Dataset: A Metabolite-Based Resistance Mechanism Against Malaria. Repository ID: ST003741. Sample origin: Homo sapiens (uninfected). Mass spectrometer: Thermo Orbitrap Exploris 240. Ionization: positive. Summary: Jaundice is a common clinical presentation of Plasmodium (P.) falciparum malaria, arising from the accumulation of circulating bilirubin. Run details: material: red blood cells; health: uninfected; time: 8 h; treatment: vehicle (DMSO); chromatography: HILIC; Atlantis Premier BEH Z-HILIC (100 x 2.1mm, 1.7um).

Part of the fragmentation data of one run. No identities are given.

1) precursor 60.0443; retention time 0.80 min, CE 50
60.0444	100
43.0178	37
42.0338	1

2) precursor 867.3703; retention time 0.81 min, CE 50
453.1688	100
324.7672	66
190.9626	61
163.9107	57

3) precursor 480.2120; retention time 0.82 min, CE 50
480.2130	100
465.1889	99
67.8186	32
79.2064	30
85.8864	26

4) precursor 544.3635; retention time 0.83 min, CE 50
130.1592	100
98.1035	25
312.2666	23
183.0117	20

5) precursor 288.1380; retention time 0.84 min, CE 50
288.1379	100
106.0865	24
88.0758	19
117.0836	7
98.1360	7

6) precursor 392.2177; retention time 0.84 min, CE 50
193.5146	100
103.3315	97
105.2105	88
52.5885	88
337.9233	88
87.8765	85
95.1247	82

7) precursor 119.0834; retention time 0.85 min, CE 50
119.0854	100
91.0544	25
117.0702	7

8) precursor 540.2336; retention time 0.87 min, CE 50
89.0599	100
389.1697	50
399.2142	46
101.1141	38
149.1523	36
98.9698	36

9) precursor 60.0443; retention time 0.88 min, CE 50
60.0443	100
43.0178	37
42.0338	1

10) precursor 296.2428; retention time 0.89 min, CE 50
59.0493	100
98.3489	57

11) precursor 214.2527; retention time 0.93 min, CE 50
182.0822	100
214.2530	99
154.0860	95
168.0656	73
186.0921	54
70.9453	51
49.0043	51
138.9840	43

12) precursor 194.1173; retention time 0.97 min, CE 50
135.0439	100
194.1174	60
107.0489	27
58.0650	26
127.0964	4
